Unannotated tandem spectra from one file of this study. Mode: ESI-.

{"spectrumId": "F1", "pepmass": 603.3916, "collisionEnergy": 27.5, "mz": [309.209, 294.180, 293.177, 237.108, 236.106, 222.158, 221.155, 220.147, 218.095, 207.140, 205.124, 192.116, 177.092, 173.046, 171.102, 71.013, 61.987, 59.012], "intensity": [22, 64, 672, 59, 785, 54, 1000, 453, 25, 20, 38, 80, 37, 27, 26, 103, 25, 20]}

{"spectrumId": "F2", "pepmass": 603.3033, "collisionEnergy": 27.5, "mz": [89.023, 88.987, 88.003, 87.008, 60.992, 59.013], "intensity": [905, 1000, 97, 69, 177, 33]}

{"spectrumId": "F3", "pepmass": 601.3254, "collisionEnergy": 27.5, "mz": [277.218, 88.003, 87.008], "intensity": [49, 132, 1000]}

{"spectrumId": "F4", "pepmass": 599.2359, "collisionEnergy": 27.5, "mz": [599.235, 413.219, 186.012, 185.009, 173.045, 141.019, 99.008, 97.028, 95.013, 85.028, 72.992, 71.013, 70.037, 69.033, 59.013, 55.018], "intensity": [102, 87, 37, 884, 33, 52, 257, 181, 28, 37, 23, 33, 20, 1000, 39, 38]}

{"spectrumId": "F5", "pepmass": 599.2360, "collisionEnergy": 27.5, "mz": [599.233, 563.248, 521.166, 414.220, 413.219, 411.169, 212.136, 211.135, 193.050, 191.056, 185.009, 175.039, 173.045, 160.016, 141.019, 135.044, 134.037, 127.002, 125.024, 113.023, 101.023, 99.008, 97.028, 96.959, 95.013, 93.034, 89.023, 85.028, 83.013, 73.028, 71.013, 70.924, 69.033, 61.987, 59.013, 57.033], "intensity": [1000, 113, 75, 88, 667, 155, 88, 187, 264, 205, 581, 296, 527, 213, 527, 140, 289, 119, 77, 167, 247, 121, 659, 135, 158, 145, 122, 278, 123, 151, 466, 91, 536, 596, 475, 77]}

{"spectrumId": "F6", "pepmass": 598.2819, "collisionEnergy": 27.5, "mz": [598.282, 307.080, 306.077, 288.066, 272.089, 254.079, 210.088, 179.046, 177.033, 167.082, 167.046, 166.098, 160.007, 153.066, 146.045, 145.061, 143.046, 141.066, 135.055, 128.035, 127.051, 109.040, 99.055, 87.055, 86.024, 74.024, 58.029], "intensity": [139, 65, 1000, 87, 273, 149, 119, 125, 59, 29, 44, 20, 142, 49, 55, 23, 520, 35, 36, 360, 30, 24, 134, 39, 51, 142, 69]}

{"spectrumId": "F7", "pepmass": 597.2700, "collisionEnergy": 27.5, "mz": [597.267, 561.291, 544.284, 543.282, 543.206, 474.209, 453.198, 325.202, 308.196, 307.192, 291.067, 289.181, 253.094, 211.134, 209.119, 191.056, 173.045, 171.102, 135.044, 117.055, 116.927, 113.023, 101.024, 99.044, 96.959, 93.034, 89.023, 88.987, 87.008, 85.029, 75.007, 71.013, 70.926, 69.033, 61.987, 59.013], "intensity": [921, 431, 182, 975, 87, 136, 111, 488, 67, 1000, 138, 99, 357, 92, 390, 188, 330, 109, 93, 99, 77, 145, 158, 73, 91, 173, 151, 110, 66, 154, 73, 275, 120, 111, 328, 572]}

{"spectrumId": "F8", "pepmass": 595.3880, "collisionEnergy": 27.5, "mz": [595.386, 577.377, 535.364, 289.052, 279.224, 278.221, 277.217, 243.016, 242.016, 241.012, 157.013, 154.999, 152.995, 129.019, 117.018, 113.024, 99.008, 96.969, 96.959, 95.013, 87.008, 85.028, 83.013, 80.962, 78.958, 75.008, 73.028, 72.992, 71.013, 59.013, 57.033, 55.018], "intensity": [1000, 8, 8, 6, 15, 14, 18, 6, 7, 18, 9, 7, 36, 8, 8, 104, 13, 6, 21, 21, 9, 231, 18, 6, 51, 287, 7, 15, 43, 26, 35, 10]}

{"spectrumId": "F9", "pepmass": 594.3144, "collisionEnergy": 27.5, "mz": [210.049, 209.045, 122.032, 121.029, 61.987], "intensity": [35, 72, 39, 123, 1000]}

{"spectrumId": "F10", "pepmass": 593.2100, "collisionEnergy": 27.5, "mz": [551.265, 533.259, 388.170, 387.167, 345.155, 301.165, 179.055, 173.045, 165.092, 161.045, 143.035, 121.101, 119.034, 113.024, 101.023, 99.008, 96.959, 95.013, 89.023, 85.029, 83.013, 73.028, 72.992, 71.013, 69.033, 59.013], "intensity": [27, 28, 98, 1000, 47, 28, 21, 29, 24, 85, 20, 60, 38, 161, 240, 30, 298, 29, 118, 130, 82, 235, 22, 398, 27, 775]}

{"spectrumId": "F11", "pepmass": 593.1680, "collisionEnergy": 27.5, "mz": [593.167, 491.136, 450.129, 449.125, 288.076, 287.072, 259.077, 101.023, 59.013, 57.033], "intensity": [21, 87, 29, 180, 105, 1000, 170, 21, 27, 27]}

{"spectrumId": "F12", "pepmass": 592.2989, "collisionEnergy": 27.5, "mz": [61.987], "intensity": [1000]}

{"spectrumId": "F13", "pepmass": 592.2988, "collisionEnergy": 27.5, "mz": [61.987], "intensity": [1000]}

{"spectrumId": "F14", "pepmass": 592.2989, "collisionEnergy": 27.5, "mz": [61.987], "intensity": [1000]}

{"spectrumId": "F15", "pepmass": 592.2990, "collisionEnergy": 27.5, "mz": [296.232, 61.987], "intensity": [21, 1000]}

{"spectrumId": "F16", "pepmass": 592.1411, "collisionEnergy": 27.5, "mz": [592.137, 320.047, 319.044, 304.061, 292.052, 291.049, 290.041, 287.072, 273.092, 272.089, 263.054, 259.076, 258.069, 254.079, 210.088, 197.057, 179.046, 175.018, 173.045, 146.045, 143.046, 135.056, 128.035, 101.023, 99.055, 97.040, 86.024, 74.024, 71.013, 61.987, 59.013, 58.029], "intensity": [25, 100, 1000, 101, 52, 539, 82, 28, 28, 541, 53, 63, 213, 149, 68, 27, 76, 25, 23, 32, 317, 21, 299, 22, 64, 22, 32, 76, 21, 60, 45, 29]}

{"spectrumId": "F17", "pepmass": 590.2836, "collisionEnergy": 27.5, "mz": [61.987], "intensity": [1000]}

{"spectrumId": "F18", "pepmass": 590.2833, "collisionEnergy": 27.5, "mz": [61.987], "intensity": [1000]}

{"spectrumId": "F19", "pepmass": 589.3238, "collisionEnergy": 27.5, "mz": [75.008], "intensity": [1000]}

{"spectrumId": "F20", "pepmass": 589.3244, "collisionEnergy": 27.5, "mz": [75.008], "intensity": [1000]}

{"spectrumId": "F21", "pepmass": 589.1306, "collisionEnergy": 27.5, "mz": [589.130, 562.141, 561.137, 531.122, 530.116, 529.109, 514.120, 513.115, 503.126, 502.121, 501.114, 500.108, 486.125, 485.119, 483.104, 474.124, 473.119, 457.125, 455.107, 446.134, 445.123, 410.091, 409.089, 408.080, 381.091, 93.034], "intensity": [1000, 5, 15, 8, 40, 47, 7, 6, 15, 94, 77, 5, 6, 14, 5, 29, 71, 11, 6, 9, 8, 5, 23, 6, 9, 8]}

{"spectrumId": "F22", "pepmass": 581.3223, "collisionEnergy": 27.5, "mz": [507.319, 281.240, 280.237, 279.233, 61.987], "intensity": [25, 30, 40, 39, 1000]}

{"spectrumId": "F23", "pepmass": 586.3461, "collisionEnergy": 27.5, "mz": [61.987], "intensity": [1000]}

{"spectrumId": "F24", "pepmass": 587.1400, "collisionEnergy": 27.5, "mz": [496.955, 426.710, 231.967, 191.056, 185.009, 179.033, 173.045, 161.024, 145.030, 135.044, 133.029, 125.024, 113.023, 111.019, 111.008, 101.024, 97.029, 96.959, 95.013, 93.034, 89.024, 83.013, 78.958, 73.028, 71.013, 70.986, 70.983, 69.033, 61.987, 59.013], "intensity": [95, 119, 171, 245, 286, 138, 398, 160, 91, 182, 92, 112, 199, 338, 117, 160, 161, 327, 120, 135, 172, 93, 680, 139, 322, 153, 147, 250, 1000, 878]}

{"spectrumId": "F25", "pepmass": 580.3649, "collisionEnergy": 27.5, "mz": [507.330, 506.326, 282.253, 281.249, 224.070, 196.895, 180.899, 179.892, 168.043, 152.995, 115.920, 96.959, 78.958, 61.987, 59.013], "intensity": [105, 748, 96, 1000, 82, 30, 20, 27, 34, 36, 23, 118, 257, 88, 206]}

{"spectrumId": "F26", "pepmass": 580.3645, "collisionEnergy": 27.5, "mz": [507.330, 506.326, 282.252, 281.249, 242.080, 96.959, 80.964, 78.958, 61.987, 59.013], "intensity": [60, 349, 94, 1000, 26, 29, 28, 74, 128, 152]}

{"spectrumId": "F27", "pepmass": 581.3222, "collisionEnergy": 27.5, "mz": [507.319, 280.237, 279.233, 61.987], "intensity": [31, 25, 28, 1000]}

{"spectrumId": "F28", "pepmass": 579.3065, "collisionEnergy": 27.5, "mz": [505.304, 279.224, 278.221, 277.218, 61.987], "intensity": [26, 38, 50, 41, 1000]}

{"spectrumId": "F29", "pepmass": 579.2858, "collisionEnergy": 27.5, "mz": [579.286, 506.328, 481.257, 299.045, 281.249, 279.234, 245.043, 225.008, 206.997, 164.986, 152.996, 152.985, 148.991, 136.991, 134.975, 125.024, 122.975, 106.980, 101.023, 96.959, 94.980, 87.008, 85.028, 80.964, 79.956, 78.985, 78.958, 71.013, 61.987, 59.013], "intensity": [1000, 33, 20, 28, 74, 19, 19, 156, 26, 116, 15, 53, 53, 21, 44, 33, 33, 22, 27, 445, 154, 25, 36, 656, 98, 70, 30, 71, 16, 22]}

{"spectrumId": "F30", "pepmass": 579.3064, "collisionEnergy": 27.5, "mz": [505.304, 279.225, 278.221, 277.218, 78.958, 61.987], "intensity": [36, 20, 31, 26, 22, 1000]}

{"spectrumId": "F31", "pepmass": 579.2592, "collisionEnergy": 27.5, "mz": [579.257, 543.285, 525.271, 474.207, 405.181, 308.196, 307.192, 290.185, 289.182, 271.172, 254.097, 253.093, 245.191, 237.114, 225.114, 209.118, 191.144, 191.057, 185.118, 179.056, 175.049, 174.049, 173.045, 163.112, 161.045, 134.037, 125.097, 119.033, 113.024, 101.023, 93.034, 89.024, 85.029, 71.013, 61.987, 59.013], "intensity": [163, 79, 81, 31, 42, 143, 1000, 134, 977, 34, 34, 463, 168, 69, 38, 40, 101, 35, 37, 34, 30, 59, 262, 37, 49, 60, 30, 48, 47, 95, 98, 118, 51, 145, 123, 205]}

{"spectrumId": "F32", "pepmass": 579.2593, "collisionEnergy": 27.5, "mz": [579.263, 498.289, 444.273, 426.731, 347.427, 307.193, 289.183, 275.093, 253.093, 236.041, 211.135, 191.056, 178.027, 173.045, 134.036, 133.029, 93.034, 71.013, 61.987, 59.013, 57.014], "intensity": [805, 285, 117, 141, 115, 207, 547, 176, 278, 112, 183, 212, 171, 1000, 303, 146, 459, 178, 423, 211, 161]}

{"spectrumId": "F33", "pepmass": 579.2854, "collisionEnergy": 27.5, "mz": [579.285, 299.045, 279.233, 243.017, 225.007, 206.997, 182.997, 164.986, 152.986, 148.991, 136.991, 134.975, 125.024, 122.975, 106.980, 101.023, 97.028, 96.959, 94.980, 87.008, 85.028, 80.964, 79.956, 78.985, 78.958, 73.028, 71.013, 70.022, 63.961], "intensity": [1000, 29, 32, 17, 174, 26, 21, 117, 80, 56, 14, 45, 21, 55, 28, 24, 13, 40, 150, 23, 35, 640, 89, 58, 13, 17, 66, 15, 14]}

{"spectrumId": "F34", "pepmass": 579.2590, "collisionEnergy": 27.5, "mz": [405.185, 307.192, 289.183, 268.097, 253.094, 191.057, 175.050, 174.049, 173.045, 171.006, 152.995, 137.024, 135.044, 134.037, 133.029, 111.045, 96.969, 94.037, 93.034, 78.958, 71.013, 67.018, 61.987, 59.013], "intensity": [32, 51, 39, 25, 23, 26, 101, 206, 687, 167, 135, 44, 21, 60, 23, 34, 82, 52, 228, 1000, 36, 41, 80, 42]}

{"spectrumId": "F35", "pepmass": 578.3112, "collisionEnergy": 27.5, "mz": [578.311, 404.180, 403.175, 268.096, 192.043, 174.049, 173.045, 171.006, 152.995, 135.039, 134.037, 96.969, 93.034, 78.958], "intensity": [540, 101, 34, 29, 26, 50, 186, 183, 143, 33, 107, 83, 68, 1000]}

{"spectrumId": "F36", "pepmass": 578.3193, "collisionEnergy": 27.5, "mz": [280.237, 61.987], "intensity": [26, 1000]}

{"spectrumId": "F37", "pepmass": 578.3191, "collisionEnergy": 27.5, "mz": [280.237, 96.959, 61.987], "intensity": [27, 114, 1000]}

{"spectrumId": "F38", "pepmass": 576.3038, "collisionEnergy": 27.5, "mz": [278.222, 61.987], "intensity": [23, 1000]}

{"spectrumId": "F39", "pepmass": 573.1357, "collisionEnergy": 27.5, "mz": [573.135, 556.131, 555.125, 554.116, 545.141, 529.146, 527.133, 511.135, 501.148, 480.097, 479.094, 452.101, 451.096, 436.107, 435.104, 424.107, 423.104, 407.106, 406.101, 379.113, 301.050, 288.074, 287.072, 286.064, 285.056, 271.076, 269.066, 260.080, 259.076, 258.069, 257.061, 243.082, 230.074, 94.037, 93.034, 61.987], "intensity": [1000, 43, 168, 13, 58, 26, 16, 14, 29, 34, 165, 14, 56, 14, 64, 18, 55, 16, 22, 18, 19, 14, 185, 152, 44, 17, 14, 19, 157, 481, 12, 21, 12, 15, 564, 12]}

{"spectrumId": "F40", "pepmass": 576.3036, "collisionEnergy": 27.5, "mz": [278.221, 61.987], "intensity": [27, 1000]}

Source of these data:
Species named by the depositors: Musa balbisiana
Instrument: Q Exactive
Data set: Reference metabolome of Musa balbisiana, several tissues, redundant spectra removed
